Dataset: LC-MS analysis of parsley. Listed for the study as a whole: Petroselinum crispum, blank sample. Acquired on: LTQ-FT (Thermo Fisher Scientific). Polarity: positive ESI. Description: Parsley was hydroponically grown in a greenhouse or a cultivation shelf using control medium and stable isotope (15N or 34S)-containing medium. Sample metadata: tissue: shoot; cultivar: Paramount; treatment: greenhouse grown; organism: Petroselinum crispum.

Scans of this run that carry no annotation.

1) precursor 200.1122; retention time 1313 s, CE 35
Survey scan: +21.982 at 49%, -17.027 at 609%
182.9295|32
182.0122|100
172.1604|8
164.0317|15
158.8833|13
158.1013|13
154.0550|17
152.0319|12
139.9851|9
136.0446|8

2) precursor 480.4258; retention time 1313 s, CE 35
462.1415|35
421.1087|29
407.8246|23
403.6925|23
351.1158|29
348.9557|21
318.2212|39
304.3376|24
300.9791|23
182.0638|100

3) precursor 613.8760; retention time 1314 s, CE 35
597.2564|50
595.2175|30
583.8986|100
567.1763|16
493.2016|16
483.7819|18
451.2039|11

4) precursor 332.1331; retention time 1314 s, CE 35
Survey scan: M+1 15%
314.1388|100
170.0802|8
152.0458|7
135.9871|1
108.0574|2

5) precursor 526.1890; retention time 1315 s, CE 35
508.0266|27
507.1320|21
496.0640|48
428.2535|23
396.9588|22
394.8905|30
378.8387|36
374.1160|15
308.1864|22
182.0612|100

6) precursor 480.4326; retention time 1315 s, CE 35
462.1785|78
434.0703|53
401.2338|33
351.1178|49
319.0701|32
318.0515|26
304.2037|34
285.7649|24
182.0956|100
165.0062|25

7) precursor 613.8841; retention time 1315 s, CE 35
597.4419|55
596.5827|28
538.9915|18
527.8372|38
484.6547|100
482.2548|23
355.2217|24

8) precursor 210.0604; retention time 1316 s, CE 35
192.8776|100
192.1987|15
182.1105|2
175.0939|4
167.9579|2
163.9968|2

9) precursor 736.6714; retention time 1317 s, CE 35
719.8848|20
718.2261|100
692.2646|21
689.5297|27
606.9663|16
605.1124|14
556.1587|21
345.0110|19

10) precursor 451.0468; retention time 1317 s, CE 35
442.1806|12
435.3342|17
433.0198|100
407.2589|18
391.0388|95
377.2090|10
289.2294|11
288.2407|11
245.0131|28
182.0856|16

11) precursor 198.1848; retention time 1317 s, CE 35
180.0147|92
163.0365|36
121.0471|55
107.0138|69
97.0056|96
94.9291|62
93.0578|40
82.9932|100
80.9794|68
68.9828|56

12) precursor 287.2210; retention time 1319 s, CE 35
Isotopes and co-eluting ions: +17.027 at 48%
269.1530|94
245.9575|25
241.0419|47
231.1324|25
224.9256|65
214.9176|22
203.1060|100
124.9998|90
123.9862|85
106.0971|27

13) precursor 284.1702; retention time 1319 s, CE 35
270.1477|100
266.0760|90
265.2918|78
249.0177|81
248.3011|72
247.2626|49
238.0305|40
152.1190|42
135.1368|39
121.0137|32

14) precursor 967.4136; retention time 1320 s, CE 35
728.9999|100

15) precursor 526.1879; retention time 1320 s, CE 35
507.7967|94
466.0543|100
450.1653|54
428.0549|73
404.0649|25
310.1072|37
290.1708|30
273.8945|56
182.0818|69
172.1290|35

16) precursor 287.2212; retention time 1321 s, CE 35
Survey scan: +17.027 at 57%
270.2289|20
269.1313|69
245.9308|25
241.2631|33
224.9397|69
223.0891|26
203.0701|100
125.0202|59
124.0789|46
107.1308|19

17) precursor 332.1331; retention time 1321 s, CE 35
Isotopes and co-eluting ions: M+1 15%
315.2456|100
292.0622|2
171.0338|5
170.0259|5
152.9647|3
152.0865|3
109.0818|1

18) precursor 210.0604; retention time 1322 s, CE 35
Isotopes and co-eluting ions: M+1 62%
195.1547|1
192.8923|100
192.1504|14
182.0499|1
175.0268|5
167.9760|2
164.1056|2

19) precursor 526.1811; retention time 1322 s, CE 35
508.0958|75
495.5200|64
477.8981|98
467.8781|58
466.9125|44
462.7593|93
397.3029|59
376.0441|55
374.0226|100
336.1841|61

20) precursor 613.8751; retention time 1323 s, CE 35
595.1577|28
533.5355|36
524.1942|46
484.3459|100
438.2552|21
423.4338|33
381.2875|31
356.0357|42
355.0104|71

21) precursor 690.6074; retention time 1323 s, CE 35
673.0690|54
646.3571|100
600.9633|63
580.2820|63
561.1569|60
480.0346|43
469.2662|39
388.0543|43

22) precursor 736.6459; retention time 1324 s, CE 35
718.4084|42
700.1800|54
638.6276|83
339.1557|100

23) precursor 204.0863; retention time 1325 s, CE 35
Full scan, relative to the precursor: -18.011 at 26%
186.9799|46
186.0479|93
168.1018|95
163.0375|50
156.0592|34
145.0481|92
144.0398|33
126.0435|70
113.9678|80
59.9769|100

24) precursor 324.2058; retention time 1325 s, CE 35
268.1556|100
212.0195|3

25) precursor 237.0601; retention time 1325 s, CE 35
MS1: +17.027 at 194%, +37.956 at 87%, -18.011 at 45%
221.1364|22
220.0098|23
219.1522|82
209.1248|35
193.0299|21
192.1075|100
191.0339|30
180.1257|27
166.0430|92
150.9802|15

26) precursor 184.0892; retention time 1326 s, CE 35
166.9325|22
165.9352|100
156.0355|10
147.9446|27
142.8293|14
142.0267|13
139.9842|6
138.0919|9
130.0243|5
86.1227|10

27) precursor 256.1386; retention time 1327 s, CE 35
238.9585|100
238.2014|33
228.1577|7
212.2539|4
209.9654|3
155.1138|7
131.0427|3
130.0409|12
124.0183|13
114.0024|3

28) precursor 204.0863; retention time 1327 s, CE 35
187.0286|37
185.9744|96
168.0395|100
163.0158|38
156.0395|31
145.0384|90
143.9667|30
125.9339|53
113.9873|71
59.9116|97

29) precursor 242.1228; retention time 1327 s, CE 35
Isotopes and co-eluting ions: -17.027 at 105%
224.8395|19
224.0318|100
213.8223|18
206.9882|20
200.9047|20
199.9418|13
197.1524|19
196.1095|51
183.1897|53
164.0562|14

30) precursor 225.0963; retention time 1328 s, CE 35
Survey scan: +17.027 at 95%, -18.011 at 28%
208.9700|9
208.0545|4
206.9762|100
189.0186|3
179.1119|2
161.0164|3
136.9667|2
120.9352|4
118.9773|6
86.9369|4

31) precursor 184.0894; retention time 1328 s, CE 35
167.0762|30
166.0587|100
156.1455|21
154.0007|5
148.0001|30
143.0023|12
141.8811|18
139.9668|10
138.0723|10
86.1066|9

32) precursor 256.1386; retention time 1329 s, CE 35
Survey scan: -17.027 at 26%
239.0879|100
237.1883|3
228.1570|7
221.1064|3
215.0671|2
212.0282|7
210.0898|4
155.0107|5
130.0635|5
124.0683|10

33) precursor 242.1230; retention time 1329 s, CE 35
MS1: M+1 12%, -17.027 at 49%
224.8708|45
224.0132|100
214.2258|14
206.9868|10
201.1089|8
197.0573|15
196.1202|38
183.0289|71
182.0388|25
170.0492|13

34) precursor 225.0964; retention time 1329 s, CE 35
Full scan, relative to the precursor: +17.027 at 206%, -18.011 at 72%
209.0398|9
208.2323|5
206.9921|100
188.9934|3
184.0062|2
178.9729|3
160.9563|4
120.9535|5
118.9750|6
87.0095|4

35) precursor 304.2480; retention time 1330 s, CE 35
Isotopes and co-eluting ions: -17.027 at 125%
286.9603|31
286.2394|100
268.1638|4
263.0134|8
260.2346|3
258.1025|6
233.1745|4
222.9731|3
203.0909|5
199.0441|5

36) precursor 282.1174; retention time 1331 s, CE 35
267.0726|13
266.0347|100
264.1714|93
253.9002|45
246.1208|35
235.9993|68
210.0013|17
200.9268|16
200.0496|81
173.9280|32

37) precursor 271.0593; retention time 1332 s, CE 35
253.1714|51
252.2442|19
243.1098|17
229.9465|39
228.9259|42
225.1857|20
211.1432|13
203.0242|82
152.9102|100
144.9166|18

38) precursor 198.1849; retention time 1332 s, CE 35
179.9741|84
128.0319|40
120.9943|57
106.9937|67
96.9442|100
94.9120|49
92.8631|44
82.9119|91
81.0227|49
68.9736|42

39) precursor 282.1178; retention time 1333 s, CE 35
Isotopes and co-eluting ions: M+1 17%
266.0766|98
265.0513|17
264.0956|79
253.9119|15
246.2755|18
236.9822|15
235.8072|42
199.8007|100
174.0314|19
150.0048|19

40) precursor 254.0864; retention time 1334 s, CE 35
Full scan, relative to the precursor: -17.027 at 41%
236.9207|100
236.0862|58
224.1709|2
218.9264|78
218.2589|16
210.1613|11
208.1034|4
206.0235|6
176.1133|5
162.9250|2

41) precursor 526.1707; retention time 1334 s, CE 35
507.9532|100
479.2484|14
461.9860|18
396.9841|40
395.2280|44
364.0541|24
352.2630|16
318.1849|13
300.0251|32
182.1862|49

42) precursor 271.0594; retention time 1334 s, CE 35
253.0231|67
252.0829|18
230.0513|50
229.1114|32
225.0673|24
211.0567|10
203.0688|72
152.9631|100
125.0479|13
123.9773|13

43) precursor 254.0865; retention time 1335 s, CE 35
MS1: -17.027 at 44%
236.8149|100
236.0679|29
219.0019|77
210.1680|14
208.0482|4
206.0620|5
190.1438|2
176.0690|4
163.1289|2
139.8873|3

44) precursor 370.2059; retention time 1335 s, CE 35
352.2018|8
350.0129|3
338.0670|4
328.6537|4
325.8308|3
324.1164|4
257.2409|3
238.9171|5
208.0804|3
132.0344|100

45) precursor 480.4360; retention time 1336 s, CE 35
462.2314|100
434.0647|38
399.4820|34
394.1971|20
383.1290|19
364.2665|28
350.9963|100
348.1957|19
342.2442|48
242.1310|19

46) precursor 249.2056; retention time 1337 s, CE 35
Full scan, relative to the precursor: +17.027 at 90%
231.0408|26
207.0578|3
205.0191|4
203.0374|5
189.0007|4
174.9331|13
173.0331|100
116.9326|15
114.9024|31
100.8878|4

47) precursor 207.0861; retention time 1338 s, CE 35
190.9622|8
189.0153|79
179.0013|9
160.8983|12
151.0487|100
147.0360|14
145.0356|36
133.1057|56
128.9520|16
89.0175|19

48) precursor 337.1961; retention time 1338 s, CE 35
318.7792|34
300.8855|5
291.0127|52
246.9104|6
206.0524|100
189.1579|6
187.9980|25
175.0738|24
172.9431|5
145.8877|5

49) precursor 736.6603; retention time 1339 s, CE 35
677.2696|36
607.9038|100
455.2004|53

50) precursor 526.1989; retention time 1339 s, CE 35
507.9787|100
453.8934|42
427.9414|64
397.2098|39
395.9570|45
394.9134|39
334.1539|75
333.2791|32
288.3395|30
244.0548|47

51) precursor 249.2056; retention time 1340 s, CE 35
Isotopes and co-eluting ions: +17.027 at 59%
230.9637|29
221.0410|4
207.0016|5
203.1406|3
193.0119|4
188.9949|4
172.9191|100
116.9017|13
114.9215|28
100.9637|8

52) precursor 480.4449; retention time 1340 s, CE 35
462.0653|100
436.3195|52
425.8083|29
361.9948|29
350.9833|67
306.9514|47
304.0070|32
298.0516|41
291.0027|30
182.1944|69

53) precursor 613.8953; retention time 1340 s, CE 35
597.5694|41
556.2070|38
498.0902|15
493.3660|29
485.3264|100
478.8784|22
463.9276|18
433.2017|24
411.2170|47
356.1083|37

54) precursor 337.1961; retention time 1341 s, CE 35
319.0739|27
309.0073|12
291.0339|27
278.0338|5
272.1389|7
247.0150|6
206.0967|100
188.1477|20
175.0964|9
170.0547|4

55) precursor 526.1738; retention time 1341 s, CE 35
508.2694|29
437.8514|43
437.0665|26
434.1702|15
396.9767|100
365.1912|13
363.9933|16
343.1858|28
304.0682|12
182.1140|14

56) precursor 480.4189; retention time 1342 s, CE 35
462.5326|45
461.9311|52
436.2028|41
377.2234|46
362.3212|35
351.0233|62
348.1234|26
303.9402|28
211.1839|29
182.0935|100

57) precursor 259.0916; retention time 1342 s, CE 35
241.2002|8
231.2458|1
216.8805|1
212.9757|6
198.9582|12
184.9876|1
145.8833|2
129.8940|100

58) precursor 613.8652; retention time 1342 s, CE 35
596.8903|51
582.8719|27
553.4135|100
551.8790|58
524.3952|30
520.9908|60
498.2958|34
493.4782|33
484.2220|38
415.0248|55

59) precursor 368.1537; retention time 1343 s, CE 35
350.1126|26
338.1350|13
331.9528|5
324.1940|9
321.9442|7
308.9299|4
249.9521|4
206.0805|30
188.1725|5
132.0924|100

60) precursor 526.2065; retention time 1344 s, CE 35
508.0417|28
484.8854|20
396.9112|100
364.1311|45
353.1572|9
327.2955|7
320.8644|12
303.2928|11
300.3604|12
225.2275|22

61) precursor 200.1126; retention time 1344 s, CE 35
183.0692|33
182.0641|100
171.9632|29
164.1565|16
159.0034|11
154.0895|19
152.0667|25
140.1256|9
122.0421|13
98.0865|8

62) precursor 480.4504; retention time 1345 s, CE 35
461.8291|45
444.6574|24
436.1143|88
421.1350|100
381.8736|98
379.9665|28
351.1138|33
350.1764|25
275.1603|38
182.1105|59

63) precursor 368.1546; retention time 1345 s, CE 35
350.0944|24
340.2407|10
332.9675|12
327.3546|9
326.6649|19
321.8762|16
238.8937|19
237.0957|10
206.1948|40
132.1373|100

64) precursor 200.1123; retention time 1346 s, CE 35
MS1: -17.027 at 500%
183.0973|23
182.0727|100
172.1116|19
164.0938|20
159.0312|13
154.0120|11
152.0409|12
136.0107|12
128.0296|10
122.0394|11

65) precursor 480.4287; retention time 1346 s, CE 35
461.9989|83
451.8539|35
435.9989|34
400.1790|36
389.1743|30
365.8507|24
361.2272|28
351.0249|100
302.9751|47
242.1390|26

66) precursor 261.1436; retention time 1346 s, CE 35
243.0899|100
224.9935|12
219.9170|36
215.0463|26
202.1092|11
201.0515|9
193.0791|7
148.0616|13
132.0025|22
130.0477|26

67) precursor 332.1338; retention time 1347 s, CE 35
314.2107|100
170.0464|8
151.9832|9
135.9176|2
123.0212|1
108.0154|2

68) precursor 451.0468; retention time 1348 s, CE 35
433.0824|94
432.1333|22
407.1895|38
405.2392|16
391.1408|100
384.8048|12
333.8979|22
333.2646|17
275.1396|19
244.8913|15

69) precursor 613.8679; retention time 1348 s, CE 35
488.0745|100
485.0791|84
484.0861|28
479.0005|66
466.0616|23
452.0083|64
355.1725|88

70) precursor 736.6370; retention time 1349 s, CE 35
531.0937|57
346.0767|100
271.0226|67

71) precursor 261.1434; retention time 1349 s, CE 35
243.1237|100
233.0721|12
230.8849|7
219.9853|33
215.0713|19
200.9234|17
147.9587|14
131.9109|35
131.0326|19
130.0631|48

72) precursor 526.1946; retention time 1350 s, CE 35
508.3046|36
466.1580|36
459.5384|32
446.2672|11
396.9717|100
374.3172|52

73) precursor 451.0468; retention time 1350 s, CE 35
435.3236|14
433.0476|100
414.6580|8
407.0934|37
391.8809|14
391.0883|91
322.0853|20
318.3604|8
300.7845|38
245.0288|14

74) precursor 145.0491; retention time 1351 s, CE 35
126.8893|100
99.0036|27
84.9414|2

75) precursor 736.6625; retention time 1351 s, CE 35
607.1761|100
586.4625|34
562.1984|27
483.9310|27

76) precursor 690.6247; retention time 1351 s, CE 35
555.9570|60
528.2314|60
522.1183|100
491.3036|73
485.3138|95

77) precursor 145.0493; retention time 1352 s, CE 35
126.9718|100
98.8997|25
84.9702|2

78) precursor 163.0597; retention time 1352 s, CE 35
145.0506|64
135.0631|18
126.9082|20
121.0652|40
116.9252|100
114.9782|6
106.9189|39
103.1062|12
88.9455|9
60.9267|6

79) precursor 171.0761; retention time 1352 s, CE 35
154.0581|7
153.0958|87
143.0824|25
138.9359|12
135.0086|6
128.9940|10
125.1637|12
108.9924|6
88.9857|100
72.0614|12

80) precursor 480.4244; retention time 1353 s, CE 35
462.0389|100
436.1797|39
433.7812|44
376.9514|35
351.0695|73
330.9019|32
323.0034|35
212.1937|28
182.0138|35
136.1099|26

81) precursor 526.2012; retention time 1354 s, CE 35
466.8849|21
436.0986|22
418.3368|20
410.8994|28
406.1269|20
397.0471|100
393.7938|22
306.7201|20
304.0829|16
182.0694|25

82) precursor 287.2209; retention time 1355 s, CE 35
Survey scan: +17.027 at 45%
270.1052|15
269.0425|100
245.2506|49
241.0255|24
224.9300|46
203.0837|100
202.2572|23
174.8668|26
125.0933|19
123.9417|30

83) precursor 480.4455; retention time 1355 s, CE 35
462.2827|23
439.3606|12
434.2038|47
351.0590|100
317.9195|13
308.2781|20
304.9172|17
303.1383|12
182.2334|23
165.0452|12

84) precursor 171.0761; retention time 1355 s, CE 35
155.8944|9
153.8528|11
152.9605|92
143.1002|14
138.8597|23
129.9952|11
125.0968|10
110.9179|9
88.9628|100
71.9960|11

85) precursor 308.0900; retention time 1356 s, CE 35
291.2473|1
290.0124|11
272.0426|1
245.1576|1
233.0301|16
178.9469|100
161.9156|25
143.9667|2
116.0020|2

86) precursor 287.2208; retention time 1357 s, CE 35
271.1238|10
268.9909|100
259.0273|12
245.8060|19
241.1596|26
224.9831|51
222.9661|16
202.8990|80
186.9669|21
124.8714|18

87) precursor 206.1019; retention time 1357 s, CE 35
189.0137|2
187.9583|100
184.2172|4
177.9162|3
170.0319|7
164.9004|6
160.0341|7
152.0372|2
146.0197|5
128.0205|3

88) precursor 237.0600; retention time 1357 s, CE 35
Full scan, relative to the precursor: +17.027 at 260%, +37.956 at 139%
220.9816|21
219.9335|48
218.9866|76
209.0498|45
193.1091|23
192.0437|100
190.9964|24
180.1889|19
167.0956|15
166.1211|59

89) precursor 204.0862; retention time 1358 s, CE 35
186.0306|73
167.9851|100
163.0276|39
156.0099|39
144.9851|64
144.0278|29
138.0514|29
126.0526|50
114.0153|66
59.9494|81

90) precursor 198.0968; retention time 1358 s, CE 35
180.0309|83
170.0114|44
121.0427|49
114.0412|42
107.0646|65
97.0317|100
94.9743|44
82.9485|96
80.9834|47
68.9356|56

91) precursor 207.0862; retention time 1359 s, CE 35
190.9783|6
188.9544|74
178.8999|9
160.8967|11
151.0374|100
146.8442|15
144.9530|33
133.0338|45
128.9076|18
88.9364|20

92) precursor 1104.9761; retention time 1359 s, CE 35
764.1970|100

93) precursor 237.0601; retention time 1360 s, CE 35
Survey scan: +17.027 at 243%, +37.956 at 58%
221.0031|24
219.9221|50
218.9660|90
209.0022|52
193.1618|10
192.0526|100
190.9225|39
180.0602|22
166.0777|77
146.1495|11

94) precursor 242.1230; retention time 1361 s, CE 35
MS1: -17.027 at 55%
225.1449|17
224.0157|100
214.0847|13
201.0658|11
197.1035|8
196.2042|25
186.1106|9
183.0350|31
182.0453|16
116.0504|7

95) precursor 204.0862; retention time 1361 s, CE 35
187.0146|22
185.9659|68
167.9607|100
162.9724|45
156.0480|29
145.0539|65
143.9525|27
138.0413|17
126.0440|60
113.9456|61

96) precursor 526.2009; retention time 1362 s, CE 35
507.9062|65
465.8270|18
461.1142|83
406.1077|22
397.0755|74
394.7687|17
363.9230|100
363.2581|17
202.2403|41
182.0217|31

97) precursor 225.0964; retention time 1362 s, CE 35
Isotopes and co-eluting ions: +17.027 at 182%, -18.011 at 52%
209.1103|11
208.1682|3
206.9599|100
189.0489|3
178.9593|2
161.0136|3
146.9960|2
120.9364|5
118.9541|7
86.9814|4

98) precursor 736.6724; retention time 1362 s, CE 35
718.0714|100
699.8640|31
650.5900|34
607.2141|93

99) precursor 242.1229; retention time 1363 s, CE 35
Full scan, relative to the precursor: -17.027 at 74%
225.0378|15
224.1434|100
214.0216|21
200.0257|16
197.0246|13
196.0589|39
183.0106|57
182.0203|24
164.0251|12
128.0099|13

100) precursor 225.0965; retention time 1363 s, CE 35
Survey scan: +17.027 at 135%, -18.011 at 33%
209.0573|11
207.9952|4
206.9767|100
188.9916|4
183.9418|3
179.0642|3
160.9937|4
120.9127|4
118.8753|6
86.9205|4

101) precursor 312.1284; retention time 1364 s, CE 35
295.1014|11
294.1255|13
284.1678|3
271.0333|28
266.1497|3
182.9082|100
165.0144|11
147.0282|6
132.0731|6
130.0713|13

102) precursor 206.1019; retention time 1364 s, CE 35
189.0803|5
188.0130|100
183.0280|6
178.0977|6
170.0707|11
164.9164|7
160.0434|11
146.0029|5
89.8953|5
83.9365|5

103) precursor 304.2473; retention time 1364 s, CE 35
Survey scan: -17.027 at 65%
287.1376|32
286.2513|100
280.7347|4
274.1513|5
268.1239|6
262.8304|30
257.8139|11
245.1866|6
239.0514|3
131.9279|6

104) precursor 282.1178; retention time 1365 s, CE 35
267.0963|22
266.1143|84
265.0476|21
263.9291|45
245.9774|28
237.0077|29
235.7778|92
199.9022|100
173.8950|21
149.8967|24

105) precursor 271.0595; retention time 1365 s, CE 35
253.0667|38
252.1142|22
243.1152|11
230.0756|81
229.1094|37
226.1100|10
225.0545|26
203.0964|74
152.9408|100
121.0605|10

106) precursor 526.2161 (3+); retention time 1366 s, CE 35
508.0208|30
468.0246|22
398.8580|34
397.5298|26
396.7847|100
365.1741|23
364.0245|32
346.2025|21
277.0410|43
232.0163|29

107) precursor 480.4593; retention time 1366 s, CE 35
450.4851|22
436.1015|40
433.9343|53
419.9982|37
387.0367|32
376.9177|24
351.0860|100
318.0315|23
303.1237|35
302.2971|31

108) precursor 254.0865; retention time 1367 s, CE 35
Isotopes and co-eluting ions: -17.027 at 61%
226.2045|6
219.0076|100
210.0386|23
208.0864|8
206.0695|11
192.0500|4
188.0549|4
176.0939|8
161.9857|3
145.9224|3

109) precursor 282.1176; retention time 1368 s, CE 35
266.0709|29
264.9742|17
264.1307|42
262.8891|11
253.9198|19
235.9703|56
234.1090|15
200.0124|100
173.8251|26
150.1076|16

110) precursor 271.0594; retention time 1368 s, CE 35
253.1647|44
252.1153|23
242.9820|36
229.9766|66
229.0253|28
225.0885|36
211.0230|21
202.9730|66
152.9747|100
118.9482|12

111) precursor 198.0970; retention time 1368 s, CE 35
179.9958|67
121.0273|53
111.0475|31
106.9711|58
96.9265|100
94.9882|40
93.0274|41
83.0334|80
81.0008|43
68.9991|58

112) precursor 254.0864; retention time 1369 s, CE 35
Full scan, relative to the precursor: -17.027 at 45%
236.8309|100
236.1316|73
223.9584|2
218.8765|95
217.9655|17
210.0524|24
208.2486|4
206.0358|13
176.0921|8
172.0753|3

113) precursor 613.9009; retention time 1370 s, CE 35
597.1577|100
595.8569|32
595.1758|38
526.1056|21
508.5455|67
505.9895|24
495.8118|16
484.0195|16
452.3254|47
355.1405|43

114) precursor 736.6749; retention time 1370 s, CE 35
717.7969|74
704.2565|100
553.4493|41
290.0677|41

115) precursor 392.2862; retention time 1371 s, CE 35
383.1427|5
374.2494|10
346.1068|20
345.4175|7
279.9130|26
278.8839|9
168.0495|12
166.9226|19
149.8537|54
148.9485|100

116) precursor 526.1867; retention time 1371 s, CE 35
508.9656|14
507.9433|35
496.0268|14
480.0425|14
436.1160|17
427.8428|37
397.0347|100
363.9663|56
361.2704|15
336.7042|12

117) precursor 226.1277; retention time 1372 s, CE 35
209.9742|2
208.8382|100
208.1009|30
198.2442|2
191.0746|1
180.0212|5
163.0259|9

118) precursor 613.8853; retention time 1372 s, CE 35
595.6855|78
570.0264|81
516.1104|59
484.4103|100
451.3532|38
389.6861|44
179.0356|56
